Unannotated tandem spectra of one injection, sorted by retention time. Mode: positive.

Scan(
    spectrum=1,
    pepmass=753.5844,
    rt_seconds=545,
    productMz=np.array([86.099,87.040,91.060,146.982,147.983,151.149,164.007,164.990,184.073,239.238,261.172,316.149,341.305,357.163,369.847,381.296,393.296,395.192,395.274,396.282,441.234,478.332,551.501,552.505,570.523,571.456,571.545,573.482,574.488,576.445,656.482,694.509,695.515,697.474,698.479,753.577]),
    abundance=np.array([5,5,4,100,8,5,8,5,40,7,5,4,4,5,4,12,19,4,64,11,7,5,26,6,13,5,5,36,18,5,5,7,7,54,16,7])
)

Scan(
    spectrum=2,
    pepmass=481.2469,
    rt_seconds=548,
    productMz=np.array([109.100,122.063,141.014,142.026,149.072,156.102,168.078,169.097,182.081,193.001,210.068,221.061,223.093,228.899,249.101,253.101,261.911,268.167,268.919,275.093,279.232,322.212,323.208,326.288,361.205,383.664,388.323,392.333,405.210,424.206,425.180,426.196,442.308,460.302,478.314,481.248]),
    abundance=np.array([11,10,9,9,11,14,9,14,10,15,10,14,12,9,9,11,10,11,13,9,10,11,9,8,11,10,12,10,9,9,31,13,14,9,11,100])
)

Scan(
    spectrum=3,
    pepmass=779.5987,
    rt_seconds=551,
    productMz=np.array([146.979,162.950,182.978,184.074,186.083,197.964,257.229,278.967,299.894,327.245,340.289,381.296,382.300,384.170,396.138,407.299,421.072,421.292,421.443,422.296,422.384,423.293,424.354,441.242,577.516,582.259,592.535,594.502,599.500,600.500,661.632,697.498,721.492,723.493,724.469,726.549]),
    abundance=np.array([7,2,3,23,3,3,2,3,3,3,3,21,5,4,2,2,3,100,3,32,2,3,3,3,4,2,3,3,3,3,3,3,2,5,3,2])
)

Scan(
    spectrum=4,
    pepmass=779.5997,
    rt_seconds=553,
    productMz=np.array([83.049,129.056,146.982,165.838,179.107,184.073,185.078,197.979,204.041,265.258,284.830,287.180,381.296,382.341,383.302,391.329,420.313,421.293,422.290,423.298,452.300,493.398,577.523,589.567,592.562,597.398,597.496,599.497,599.606,600.515,659.562,683.592,723.478,724.490,776.573,777.576]),
    abundance=np.array([8,9,24,7,7,100,8,7,7,7,7,7,34,13,9,10,8,98,21,7,7,8,12,7,9,7,12,13,16,15,7,12,21,8,7,14])
)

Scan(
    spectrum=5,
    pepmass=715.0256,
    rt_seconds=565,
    productMz=np.array([86.094,109.098,116.081,117.091,143.028,153.955,157.129,175.133,183.864,183.885,184.074,186.124,196.162,212.089,215.146,233.179,237.232,265.254,270.205,291.213,302.208,331.208,355.279,436.279,444.279,465.351,468.302,497.371,502.305,573.619,574.493,575.505,576.501,577.520,578.520,710.626]),
    abundance=np.array([5,6,9,9,5,5,5,8,5,5,100,8,5,5,5,5,5,7,5,5,5,5,5,7,5,5,5,5,5,5,7,26,11,88,27,5])
)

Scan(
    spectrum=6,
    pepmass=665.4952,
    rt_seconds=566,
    productMz=np.array([96.053,117.090,132.153,166.094,209.112,212.782,215.137,227.125,229.161,245.138,250.244,252.267,260.161,264.269,266.139,269.134,280.996,282.275,283.266,313.275,324.220,353.231,354.235,368.125,399.107,409.252,439.202,457.260,494.512,495.268,503.510,607.407,622.062,663.427,663.628,665.493]),
    abundance=np.array([17,18,13,13,15,18,12,14,13,15,13,15,13,31,13,17,12,40,20,14,15,35,30,13,12,12,12,16,13,15,16,14,18,13,16,100])
)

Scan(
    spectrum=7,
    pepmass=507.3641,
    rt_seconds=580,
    productMz=np.array([86.095,87.042,135.117,177.118,184.071,195.099,223.069,224.124,251.122,252.263,254.246,267.044,267.171,268.300,281.169,283.259,293.211,302.252,306.271,313.279,314.279,320.159,323.183,333.266,335.254,348.014,352.142,362.165,382.003,406.330,429.318,435.415,463.357,467.355,490.360,507.364]),
    abundance=np.array([9,9,7,9,7,16,9,8,14,7,7,8,7,9,9,8,8,9,9,13,10,7,9,9,9,7,7,7,7,8,9,8,7,9,7,100])
)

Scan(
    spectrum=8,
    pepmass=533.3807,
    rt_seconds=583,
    productMz=np.array([91.058,121.063,127.034,140.069,167.146,189.169,191.178,192.099,195.098,233.075,239.171,265.269,269.092,281.319,282.279,290.109,297.280,310.310,339.292,340.318,357.227,363.182,376.282,377.359,402.358,405.358,418.234,461.397,473.292,483.277,489.213,489.366,489.411,490.392,531.431,533.381]),
    abundance=np.array([15,12,13,13,13,12,15,13,18,13,14,13,13,15,23,13,13,13,34,13,13,12,13,13,15,17,13,12,13,15,13,21,14,17,12,100])
)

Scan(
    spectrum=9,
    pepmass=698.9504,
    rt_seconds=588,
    productMz=np.array([83.086,87.046,145.083,163.044,175.131,183.807,184.072,184.099,185.122,200.121,203.128,204.086,229.145,230.191,253.146,257.838,258.163,260.168,261.168,265.274,272.176,319.204,331.237,341.188,341.232,349.254,457.281,460.189,561.492,580.753,605.568,684.528,685.505,695.632,696.474,698.949]),
    abundance=np.array([7,21,11,7,7,7,100,8,7,38,29,7,13,7,8,6,8,11,9,6,7,12,6,7,8,6,7,7,18,7,8,11,8,9,11,23])
)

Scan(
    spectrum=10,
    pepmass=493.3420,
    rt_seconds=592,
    productMz=np.array([99.086,107.085,119.088,130.065,149.986,156.954,164.795,166.081,179.059,179.182,188.024,191.183,196.065,197.072,198.076,208.894,211.085,211.794,212.061,212.095,213.097,214.098,236.122,247.169,305.138,307.187,318.796,319.293,391.196,397.355,403.318,432.302,449.359,452.318,459.297,491.321]),
    abundance=np.array([5,5,5,5,7,5,5,5,5,5,5,5,6,28,6,5,35,6,5,100,28,5,5,6,7,5,5,5,5,6,6,5,6,12,8,8])
)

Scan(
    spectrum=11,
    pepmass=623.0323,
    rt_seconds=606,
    productMz=np.array([95.083,100.000,164.931,226.976,252.269,253.270,264.191,264.269,265.272,267.945,282.279,283.276,287.953,292.302,309.949,311.946,331.957,333.947,336.997,351.960,393.974,413.977,415.968,455.988,475.991,477.987,478.985,496.025,540.006,541.005,558.018,604.605,612.723,619.373,619.421,623.034]),
    abundance=np.array([5,6,6,9,22,6,5,100,16,7,7,9,6,6,6,6,8,6,5,12,14,8,8,16,15,34,9,6,75,9,24,8,6,7,5,67])
)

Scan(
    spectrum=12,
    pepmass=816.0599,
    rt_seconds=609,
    productMz=np.array([115.085,117.093,118.100,135.948,141.125,154.103,175.133,184.073,186.125,215.139,233.173,234.183,244.159,258.157,261.168,272.179,273.188,299.181,302.712,331.223,389.777,522.366,616.604,617.633,634.423,634.611,645.522,675.617,796.397,796.672,797.663,798.650,812.601,812.639,812.693,813.567]),
    abundance=np.array([7,12,7,8,7,6,12,100,11,7,8,7,7,7,7,7,7,7,10,7,9,7,8,7,8,17,7,7,7,9,8,11,11,7,7,8])
)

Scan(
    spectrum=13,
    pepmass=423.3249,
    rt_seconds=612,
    productMz=np.array([86.097,110.096,138.094,141.132,153.172,156.100,158.107,159.116,165.160,197.124,202.101,208.056,229.014,240.085,265.122,307.312,308.310,336.274,340.773,349.221,362.733,364.724,377.301,380.129,391.294,397.020,404.414,407.297,407.454,408.292,409.304,412.376,416.852,421.361,421.451,423.324]),
    abundance=np.array([2,2,5,2,2,3,2,2,2,2,2,2,2,2,2,2,2,2,2,2,2,2,2,2,2,2,2,14,3,3,2,2,2,2,2,100])
)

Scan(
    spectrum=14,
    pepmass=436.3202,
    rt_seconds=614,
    productMz=np.array([111.067,128.141,159.116,167.144,175.137,175.158,177.944,179.121,182.997,183.088,191.049,195.023,199.001,210.077,217.165,251.088,275.300,277.266,293.144,296.293,341.243,349.358,349.983,355.276,364.230,369.913,370.257,374.261,376.842,392.121,394.316,415.373,420.285,420.314,434.380,436.320]),
    abundance=np.array([8,8,9,6,8,6,7,8,7,6,6,7,8,7,8,7,7,7,9,9,7,6,7,7,6,7,9,6,6,7,9,6,7,8,5,100])
)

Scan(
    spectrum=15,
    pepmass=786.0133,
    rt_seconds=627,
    productMz=np.array([87.045,118.090,157.118,184.073,200.121,201.121,202.805,203.128,218.145,229.139,233.174,261.220,287.182,287.346,319.213,341.195,345.224,371.236,475.283,491.171,574.829,605.549,648.338,661.662,683.816,689.636,723.487,747.639,764.710,766.499,768.628,769.284,782.565,783.035,783.566,786.012]),
    abundance=np.array([12,5,7,100,23,7,6,11,5,13,7,5,6,6,8,8,6,6,9,6,6,7,6,6,6,6,9,5,6,6,13,6,20,13,23,16])
)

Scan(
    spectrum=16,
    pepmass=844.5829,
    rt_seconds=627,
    productMz=np.array([101.065,115.083,117.093,175.138,178.172,186.124,203.128,206.142,211.083,215.139,215.192,233.171,234.178,244.165,269.004,273.177,282.197,292.212,322.222,331.234,389.262,447.313,476.823,488.334,555.398,563.377,591.500,603.522,680.483,682.661,683.624,685.642,763.374,789.514,842.485,844.579]),
    abundance=np.array([22,23,100,19,20,51,19,25,20,35,19,84,36,24,19,20,21,20,23,22,35,21,24,18,21,20,23,19,24,19,18,30,18,23,18,25])
)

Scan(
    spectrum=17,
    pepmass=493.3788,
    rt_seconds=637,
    productMz=np.array([50.028,97.107,107.087,122.107,162.052,183.085,188.876,198.097,206.219,212.243,217.807,260.163,261.169,262.839,265.141,280.866,284.251,287.187,316.800,325.184,336.794,359.820,405.327,406.335,407.334,408.791,433.320,433.361,434.326,451.329,452.332,477.409,479.318,491.268,491.436,493.378]),
    abundance=np.array([9,10,10,10,12,8,9,13,10,11,9,100,9,10,9,9,10,9,9,9,11,9,25,12,18,13,20,13,16,10,23,9,10,8,10,13])
)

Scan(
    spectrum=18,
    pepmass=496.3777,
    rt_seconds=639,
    productMz=np.array([105.073,120.969,134.063,152.111,159.071,162.058,169.035,190.069,208.176,209.903,258.046,260.165,260.209,261.168,261.204,283.256,314.808,315.210,315.832,318.793,322.894,340.318,347.681,377.656,377.977,396.367,405.329,406.324,407.312,433.328,434.326,451.324,455.316,469.369,478.400,493.369]),
    abundance=np.array([11,12,13,11,15,11,11,10,10,9,10,100,17,35,10,10,13,10,9,16,12,11,12,12,13,11,19,26,12,14,21,11,10,10,11,13])
)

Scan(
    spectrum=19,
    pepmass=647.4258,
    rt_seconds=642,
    productMz=np.array([126.075,133.091,166.104,177.195,212.087,262.254,263.256,264.171,264.267,265.275,280.266,282.277,300.286,314.276,333.198,335.240,341.199,343.177,391.267,404.294,535.300,552.474,587.624,591.344,591.381,592.347,611.390,612.491,612.603,615.348,615.871,632.658,645.451,645.551,645.596,647.425]),
    abundance=np.array([13,14,11,12,15,21,12,15,100,37,22,23,12,13,12,11,11,12,12,12,14,15,11,13,12,14,11,13,15,18,14,11,20,22,11,51])
)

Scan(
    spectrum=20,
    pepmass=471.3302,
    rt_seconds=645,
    productMz=np.array([162.056,165.055,165.096,172.075,189.067,210.076,211.088,212.147,217.875,226.853,228.094,232.129,232.165,238.081,243.206,251.087,260.159,260.187,273.960,283.273,287.275,295.217,316.797,318.803,324.124,326.285,353.099,359.153,363.158,403.264,427.299,430.325,441.430,469.342,469.391,471.328]),
    abundance=np.array([13,9,13,13,9,10,12,11,11,9,11,22,13,8,10,14,25,15,14,12,9,10,8,8,8,9,14,11,10,9,11,13,11,25,9,100])
)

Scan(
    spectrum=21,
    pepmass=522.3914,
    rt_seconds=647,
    productMz=np.array([107.083,144.045,196.093,207.050,209.089,212.087,217.801,231.158,237.083,238.170,241.054,260.166,260.220,261.163,262.162,263.209,264.275,270.188,283.263,284.291,298.237,316.086,321.331,327.047,327.173,391.212,419.283,452.356,465.248,466.257,479.379,489.516,501.521,506.354,520.334,520.515]),
    abundance=np.array([10,7,7,10,9,6,11,10,6,7,10,100,10,7,9,7,6,7,7,6,8,8,10,11,7,8,8,10,6,6,7,5,7,10,8,7])
)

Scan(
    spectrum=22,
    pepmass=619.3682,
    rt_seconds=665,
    productMz=np.array([115.076,145.013,191.180,215.105,247.898,258.148,264.268,267.942,269.947,281.143,282.282,282.308,290.028,292.946,313.177,321.160,331.956,351.964,368.866,373.957,390.304,393.970,413.973,415.978,455.977,475.987,498.290,517.997,520.012,540.004,558.016,561.331,611.085,616.576,617.377,619.364]),
    abundance=np.array([22,20,17,17,19,18,62,16,17,22,25,26,16,18,20,20,16,22,18,18,17,29,25,22,35,16,18,16,17,100,66,19,18,33,20,85])
)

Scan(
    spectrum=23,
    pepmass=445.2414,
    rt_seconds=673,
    productMz=np.array([72.063,81.078,93.066,111.082,125.025,147.129,149.021,175.132,178.122,179.092,189.984,199.150,205.051,220.961,236.107,249.157,253.253,268.177,272.153,295.152,295.196,296.222,309.166,341.192,343.207,353.237,357.190,361.040,370.843,372.371,399.242,400.234,401.262,443.287,443.332,445.239]),
    abundance=np.array([11,9,14,13,12,13,14,14,14,15,16,14,11,14,9,10,9,14,11,13,14,12,14,21,11,10,23,12,13,11,13,27,11,17,14,100])
)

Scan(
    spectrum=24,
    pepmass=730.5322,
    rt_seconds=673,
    productMz=np.array([101.071,102.892,115.074,137.130,172.044,179.180,180.967,184.072,184.120,239.236,251.242,256.914,264.270,266.276,279.276,353.303,404.342,411.307,497.276,502.492,530.509,532.511,544.481,551.517,585.473,589.522,590.517,591.527,604.396,615.141,615.518,668.497,688.994,727.975,728.495,728.624]),
    abundance=np.array([8,11,9,12,10,9,9,100,11,8,10,11,41,13,9,10,10,9,11,9,8,9,9,9,9,19,13,25,9,8,8,13,11,18,14,9])
)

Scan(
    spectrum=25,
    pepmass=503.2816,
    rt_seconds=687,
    productMz=np.array([109.063,119.088,134.038,135.117,145.001,161.017,235.088,235.228,244.044,255.231,257.222,261.168,262.176,282.838,308.146,311.161,319.125,333.909,363.748,369.347,375.253,381.789,389.326,398.340,441.430,457.272,457.320,458.264,459.286,491.140,500.515,501.338,501.372,501.414,501.469,503.282]),
    abundance=np.array([11,13,12,11,15,9,9,15,5,11,7,9,10,9,11,10,9,12,8,7,6,7,6,7,8,19,14,7,7,9,12,7,10,14,12,100])
)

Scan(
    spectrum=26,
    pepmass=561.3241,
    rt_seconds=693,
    productMz=np.array([107.091,109.104,111.121,161.144,242.280,252.269,262.257,264.269,264.330,264.954,265.267,275.060,280.256,281.323,282.284,299.340,306.279,310.334,313.902,320.164,328.851,341.151,361.145,368.347,387.255,439.736,469.301,515.316,519.441,523.031,523.763,545.516,559.378,559.478,559.526,561.320]),
    abundance=np.array([9,10,8,10,10,31,8,100,11,10,24,9,11,14,30,10,11,11,9,9,10,8,9,12,10,11,8,24,10,11,11,13,38,23,20,31])
)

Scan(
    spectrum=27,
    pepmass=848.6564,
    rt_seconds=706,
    productMz=np.array([115.078,127.050,129.090,146.056,164.010,184.074,212.046,258.152,260.135,260.163,261.168,261.220,262.178,392.282,450.249,516.333,530.362,533.319,542.915,660.579,675.437,723.022,725.542,741.591,754.307,762.460,766.591,778.504,780.490,781.574,788.489,808.002,845.656,846.639,846.653,848.661]),
    abundance=np.array([11,14,14,12,13,14,17,15,13,100,13,11,12,13,11,14,11,11,9,10,10,16,8,8,9,8,10,11,14,12,12,8,11,7,13,32])
)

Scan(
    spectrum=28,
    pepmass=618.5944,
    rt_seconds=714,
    productMz=np.array([89.084,95.085,107.087,147.093,163.074,168.003,229.146,236.034,250.974,264.268,312.983,313.293,319.214,342.191,349.964,357.133,382.302,387.430,413.977,416.714,435.984,463.346,470.437,475.992,477.994,479.418,499.408,510.304,540.010,558.016,573.357,615.426,615.573,616.515,616.574,618.591]),
    abundance=np.array([34,31,29,21,21,25,21,26,23,22,23,26,24,26,25,26,23,26,31,24,25,20,25,35,27,21,21,21,100,36,24,21,27,25,33,66])
)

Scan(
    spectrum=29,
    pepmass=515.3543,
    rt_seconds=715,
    productMz=np.array([88.084,89.058,109.100,110.091,133.103,139.038,143.892,155.144,174.104,187.091,235.158,256.269,260.161,274.275,283.261,285.270,295.190,301.214,330.323,335.124,363.794,379.323,381.184,389.193,399.238,435.963,469.312,472.808,492.984,496.477,498.494,512.486,512.505,513.425,513.531,515.357]),
    abundance=np.array([14,17,21,12,12,13,13,12,14,16,18,21,14,20,11,16,13,14,12,12,13,11,16,17,17,13,14,14,12,13,14,13,19,14,13,100])
)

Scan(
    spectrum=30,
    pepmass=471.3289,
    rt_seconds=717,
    productMz=np.array([132.077,164.115,171.018,176.070,191.032,197.122,201.167,230.246,253.310,283.183,285.157,286.252,302.087,311.305,379.312,385.185,391.275,406.327,407.121,425.264,425.309,425.354,431.315,464.863,468.978,469.154,469.377,469.452,471.326]),
    abundance=np.array([9,10,11,10,14,7,11,8,9,8,11,11,10,10,10,11,8,6,11,8,6,10,5,8,11,5,17,9,100])
)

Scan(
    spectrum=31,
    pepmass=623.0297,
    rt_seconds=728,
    productMz=np.array([81.001,124.952,203.131,220.043,262.246,265.277,267.942,273.963,287.952,299.109,323.340,331.212,337.150,372.993,393.901,393.976,403.375,415.955,415.988,435.971,443.881,455.981,475.981,477.987,492.344,540.011,574.357,619.185,619.360,619.609,619.873,620.372,620.567,621.374,621.412,623.028]),
    abundance=np.array([29,33,30,25,22,28,25,30,38,29,30,21,26,28,24,48,22,32,23,21,25,42,39,56,34,100,22,26,38,38,26,58,25,30,38,93])
)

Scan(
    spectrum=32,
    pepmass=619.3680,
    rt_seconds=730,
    productMz=np.array([75.949,115.965,117.088,134.017,229.920,230.071,254.923,262.250,263.248,264.268,310.306,322.366,393.975,400.247,413.184,413.969,418.356,477.989,478.996,490.441,494.000,497.000,529.465,530.344,540.002,541.005,558.016,559.402,565.502,573.393,579.414,589.120,609.131,616.585,617.802,619.367]),
    abundance=np.array([17,16,18,14,19,21,15,27,16,15,18,17,19,24,20,35,22,53,15,16,15,19,18,20,45,16,42,18,15,18,15,26,18,20,16,100])
)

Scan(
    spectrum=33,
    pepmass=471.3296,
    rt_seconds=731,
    productMz=np.array([134.072,203.125,219.745,228.154,243.113,259.114,287.174,344.309,350.176,351.196,367.417,368.885,369.229,425.255,431.026,431.303,456.309,469.403,471.328]),
    abundance=np.array([12,14,11,7,8,10,10,9,7,12,10,16,10,8,9,7,7,14,100])
)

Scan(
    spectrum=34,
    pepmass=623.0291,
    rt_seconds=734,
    productMz=np.array([90.974,103.045,146.000,147.095,160.972,212.915,213.008,262.252,268.320,281.267,287.949,292.001,323.383,329.958,331.952,337.694,349.975,356.232,368.381,385.180,393.974,406.904,411.969,413.976,414.964,456.006,467.326,477.044,477.988,493.990,540.013,558.015,619.369,619.602,620.368,623.031]),
    abundance=np.array([29,20,17,19,18,21,18,21,21,20,19,17,18,18,32,22,18,21,24,30,24,24,17,30,21,27,22,17,46,17,100,80,22,31,44,54])
)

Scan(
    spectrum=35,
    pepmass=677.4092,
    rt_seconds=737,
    productMz=np.array([87.046,149.135,179.153,195.134,241.109,255.234,264.273,265.287,269.249,311.295,333.198,335.262,336.953,339.314,348.976,351.219,505.482,510.985,545.354,572.591,577.516,602.365,605.296,607.401,611.420,619.507,631.409,631.633,639.009,642.611,673.646,675.318,675.547,675.580,675.732,677.407]),
    abundance=np.array([10,12,16,10,13,12,23,9,8,11,9,9,8,10,10,8,11,11,11,9,8,8,14,11,10,12,11,8,13,9,9,17,12,12,11,100])
)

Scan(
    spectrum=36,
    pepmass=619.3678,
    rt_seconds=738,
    productMz=np.array([105.071,204.985,216.917,248.183,264.273,285.953,317.204,332.944,339.179,349.965,351.968,375.412,393.981,395.023,414.251,414.984,415.974,416.963,455.202,475.696,475.800,476.004,477.990,527.354,540.002,541.010,558.009,558.490,573.364,582.365,599.519,605.683,616.596,617.390,617.506,617.668]),
    abundance=np.array([46,57,36,41,73,41,38,52,41,42,50,40,41,42,44,36,35,39,38,60,42,50,73,37,100,54,38,37,39,38,46,50,36,38,45,50])
)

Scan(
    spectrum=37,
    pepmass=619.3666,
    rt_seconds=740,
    productMz=np.array([115.076,137.107,169.118,183.180,216.922,248.975,252.090,264.271,270.980,309.956,310.316,328.973,329.958,336.318,350.239,399.226,406.174,413.982,442.704,451.003,475.997,476.306,477.994,478.083,494.375,502.608,540.015,540.997,541.028,553.811,573.364,580.495,616.592,617.386,617.539,619.364]),
    abundance=np.array([10,11,10,12,14,11,12,12,15,10,10,11,10,11,12,10,10,19,11,17,17,12,29,13,10,14,26,11,13,17,14,12,11,11,10,100])
)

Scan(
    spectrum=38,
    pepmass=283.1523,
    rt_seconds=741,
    productMz=np.array([98.066,107.060,116.049,118.063,121.103,128.047,130.066,131.997,132.086,133.048,135.119,146.062,147.064,162.061,174.068,175.063,175.095,176.061,176.093,184.071,186.055,186.097,188.070,196.071,199.060,200.069,201.082,202.087,202.208,210.875,212.112,214.164,223.108,226.084,238.115,281.302]),
    abundance=np.array([10,9,12,9,9,9,8,11,9,8,7,38,24,10,9,33,7,4,10,6,100,7,15,10,11,17,27,7,6,6,7,6,7,11,10,5])
)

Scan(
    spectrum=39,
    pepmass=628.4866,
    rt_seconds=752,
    productMz=np.array([75.933,86.098,135.091,159.105,181.087,202.174,221.134,223.066,234.816,252.272,286.930,307.147,391.309,399.213,457.552,458.305,560.086,560.500,560.599,561.386,561.505,562.413,562.500,563.502,564.456,565.557,576.410,585.519,603.417,607.295,610.567,613.602,624.020,625.300,625.521,626.650]),
    abundance=np.array([6,5,7,6,4,5,5,5,5,5,7,5,6,5,4,5,5,100,7,4,70,4,15,5,4,5,7,4,8,5,4,6,5,4,5,6])
)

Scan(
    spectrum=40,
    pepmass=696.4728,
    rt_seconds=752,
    productMz=np.array([87.045,122.027,130.045,131.071,163.145,179.038,203.076,215.055,239.235,261.161,288.782,289.292,354.185,399.244,440.348,444.223,473.291,512.521,537.018,538.309,545.356,558.150,560.501,561.503,562.507,563.526,564.395,566.470,577.518,597.479,599.497,675.445,693.460,694.376,694.570,694.624]),
    abundance=np.array([5,7,7,9,7,6,6,9,5,6,6,7,7,9,5,5,8,6,6,6,12,7,100,31,5,5,6,7,6,7,8,5,7,10,5,11])
)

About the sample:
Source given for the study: Homo sapiens
Instrument: maXis
Preparation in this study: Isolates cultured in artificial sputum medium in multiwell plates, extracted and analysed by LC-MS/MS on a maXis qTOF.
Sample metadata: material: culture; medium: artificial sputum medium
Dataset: CF Strains ASM Media
MassIVE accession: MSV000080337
